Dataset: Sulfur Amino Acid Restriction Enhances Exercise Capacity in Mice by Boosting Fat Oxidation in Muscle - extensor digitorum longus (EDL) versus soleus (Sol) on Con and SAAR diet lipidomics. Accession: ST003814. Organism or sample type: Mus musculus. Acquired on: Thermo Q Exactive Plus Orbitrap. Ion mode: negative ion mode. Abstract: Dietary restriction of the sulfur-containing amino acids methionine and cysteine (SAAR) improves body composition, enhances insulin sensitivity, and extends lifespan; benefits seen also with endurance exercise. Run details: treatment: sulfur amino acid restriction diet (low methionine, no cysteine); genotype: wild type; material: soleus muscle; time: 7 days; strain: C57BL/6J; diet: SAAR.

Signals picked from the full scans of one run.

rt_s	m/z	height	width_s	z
689	215.010	2.0e4	13	-
689	461.240	2.0e4	14	-
689	401.218	1.9e4	13	-
689	411.348	1.7e4	9	-
690	969.861	8.0e4	10	1
690	760.309	3.9e4	10	-
690	626.502	2.8e4	24	-
690	565.484	2.1e4	13	-
690	355.176	2.1e4	9	-
690	587.266	2.0e4	30	-
690	429.213	2.0e4	17	-
691	593.515	5.6e4	23	-
691	202.904	3.8e4	56	-
691	270.208	3.0e4	11	-
691	379.083	2.0e4	14	-
691	650.950	1.8e4	27	-
693	403.264	1.7e5	11	1
693	466.073	5.2e4	11	-
693	697.490	3.2e4	10	-
693	319.264	2.9e4	50	-
693	931.594	2.6e4	9	-
693	763.287	2.3e4	10	-
693	773.642	2.2e4	24	-
693	667.553	2.1e4	19	-
693	693.567	1.8e4	13	-
694	509.458	9.3e4	10	1
694	467.411	4.1e4	11	-
694	468.070	3.4e4	9	-
694	705.962	3.0e4	50	-
694	343.264	2.7e4	14	-
694	759.957	2.3e4	29	-
694	468.306	2.2e4	13	-
694	323.150	2.0e4	14	-
694	401.303	1.7e4	17	-
694	237.077	1.7e4	29	-
696	761.392	2.0e4	17	-
696	350.126	1.9e4	14	-
697	479.447	1.8e5	11	1
697	594.519	2.7e4	16	-
697	997.765	2.2e4	44	-
